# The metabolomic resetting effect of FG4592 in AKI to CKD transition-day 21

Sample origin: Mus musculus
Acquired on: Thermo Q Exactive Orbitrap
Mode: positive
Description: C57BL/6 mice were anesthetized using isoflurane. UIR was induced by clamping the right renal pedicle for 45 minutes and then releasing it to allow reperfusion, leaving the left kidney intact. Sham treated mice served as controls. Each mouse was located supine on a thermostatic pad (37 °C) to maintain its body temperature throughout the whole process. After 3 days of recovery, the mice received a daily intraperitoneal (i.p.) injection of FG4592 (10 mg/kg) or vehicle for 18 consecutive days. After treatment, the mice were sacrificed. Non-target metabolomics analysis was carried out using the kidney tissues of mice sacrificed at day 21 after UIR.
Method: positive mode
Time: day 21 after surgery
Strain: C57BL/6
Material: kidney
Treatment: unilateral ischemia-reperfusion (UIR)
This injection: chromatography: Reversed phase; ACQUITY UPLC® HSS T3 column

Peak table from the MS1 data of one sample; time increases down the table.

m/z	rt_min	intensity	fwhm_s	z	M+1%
206.9	7.48	3.0e6	6	-	-
208.9	7.48	2.9e6	6	-	-
144.1	7.48	1.5e6	9	-	-
189.0	7.48	1.4e6	4	-	-
187.0	7.48	1.2e6	6	-	-
192.9	7.48	1.2e6	6	-	-
210.9	7.48	8.7e5	6	1	9
107.1	7.48	5.6e5	17	1	10
191.0	7.48	4.6e5	11	1	16
88.1	7.48	4.5e5	179	-	-
129.1	7.48	4.3e5	32	-	-
186.1	7.48	3.9e5	40	-	-
325.2	7.48	3.6e5	49	-	-
173.0	7.48	3.6e5	9	-	-
261.0	7.48	3.3e5	6	-	-
133.1	7.48	2.7e5	9	-	-
232.0	7.48	2.5e5	11	-	-
230.0	7.48	2.3e5	11	-	-
214.0	7.48	2.1e5	9	-	-
147.0	7.48	2.0e5	11	-	-
294.9	7.50	3.8e6	6	-	-
300.7	7.50	2.3e6	5	-	-
295.2	7.50	2.0e6	9	-	-
441.8	7.50	1.5e6	9	-	-
111.0	7.50	9.7e5	6	-	-
128.1	7.50	9.5e5	6	-	-
366.2	7.50	8.0e5	6	-	-
136.1	7.50	7.7e5	49	-	-
187.0	7.50	6.4e5	7	-	-
199.2	7.50	5.1e5	43	-	-
635.4	7.50	4.8e5	5	-	-
262.1	7.50	3.7e5	6	-	-
239.1	7.50	3.3e5	9	-	-
237.2	7.50	3.1e5	14	-	-
389.3	7.50	2.2e5	6	-	-
599.4	7.53	2.9e6	6	1	32
145.9	7.53	2.4e6	5	1	3
160.1	7.53	1.5e6	6	-	-
284.2	7.53	5.1e5	8	-	-
284.5	7.53	3.2e5	5	-	-
